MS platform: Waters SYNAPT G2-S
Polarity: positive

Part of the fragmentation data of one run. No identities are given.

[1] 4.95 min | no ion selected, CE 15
30-100%:
89.0598,133.0859,184.0734,441.2966
10-30%:
87.0443,105.0700,177.1118,227.2003,283.2636,309.2784,311.2937,337.1046,365.1363,413.2661,678.5077,679.5115,701.4935
0-10%:
221.1383

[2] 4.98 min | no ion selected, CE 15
30-100%:
89.0599,133.0860,177.1123,184.0735,365.1361,441.2974
10-30%:
87.0444,105.0700,117.0911,221.1384,227.2013,283.2633,309.2781,311.2950,337.1052,413.2665,679.5108,701.5568

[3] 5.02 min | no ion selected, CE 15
30-100%:
89.0599,133.0861,177.1122,184.0735,365.1360,441.2976
10-30%:
87.0443,105.0703,221.1384,227.2007,283.2633,309.2787,311.2940,337.1047,413.2666,679.5126,701.4934,701.5600

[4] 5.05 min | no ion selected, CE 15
30-100%:
89.0598,133.0858,184.0735,441.2971
10-30%:
87.0444,105.0702,117.0909,177.1122,221.1380,227.2003,283.2631,311.2949,337.1048,365.1357,413.2657,679.5112,804.5532,805.5565

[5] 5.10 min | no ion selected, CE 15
30-100%:
184.0732,704.5225
10-30%:
89.0599,133.0860,177.1121,365.1365,705.5259
0-10%:
86.0968,87.0443,105.0700,185.0768,283.2625,311.2945,337.1050,413.2660,441.2967,726.5049,804.5529

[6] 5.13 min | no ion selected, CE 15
30-100%:
184.0734,704.5219
10-30%:
89.0599,133.0859,177.1120,283.2631,337.1052,365.1358,441.2970,705.5255
0-10%:
87.0441,105.0700,185.0766,311.2943,413.2672,599.5027,623.5038,726.5034

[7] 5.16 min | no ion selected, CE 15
30-100%:
89.0598,133.0861,184.0734
10-30%:
177.1120,283.2633,337.1053,365.1365,413.2661,441.2976,704.5226,754.5374
0-10%:
87.0444,105.0699,227.2006,311.2944,599.5039,705.5253,726.5047

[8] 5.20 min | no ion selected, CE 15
30-100%:
184.0733,754.5380
10-30%:
89.0599,133.0860,177.1122,365.1361,441.2974,755.5409
0-10%:
86.0967,87.0443,105.0700,185.0767,283.2631,311.2939,337.1047,413.2672,704.5222,776.5191

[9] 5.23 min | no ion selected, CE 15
30-100%:
184.0734,754.5377
10-30%:
89.0598,133.0861,177.1121,365.1360,441.2980,755.5408
0-10%:
87.0443,105.0700,185.0767,283.2634,311.2942,337.1046,413.2661,704.5239,730.5377,776.5195

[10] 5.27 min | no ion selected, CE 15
30-100%:
184.0735
10-30%:
89.0599,133.0861,177.1122,365.1362,441.2979,730.5377,731.5413,754.5374
0-10%:
86.0967,105.0701,185.0767,283.2628,311.2947,337.1044,413.2660,752.5198,755.5402

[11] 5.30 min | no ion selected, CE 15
30-100%:
184.0733,730.5377
10-30%:
89.0599,133.0862,731.5402
0-10%:
87.0442,177.1122,185.0769,227.2006,283.2631,309.2788,311.2945,337.1040,365.1360,413.2661,441.2977,549.4872,752.5188

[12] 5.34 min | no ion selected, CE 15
30-100%:
184.0733
10-30%:
89.0599,133.0859,177.1124,365.1356,549.4877,730.5370,731.5408,780.5526
0-10%:
87.0444,185.0768,283.2631,311.2942,337.1043,413.2662,441.2974,550.4922,781.5573
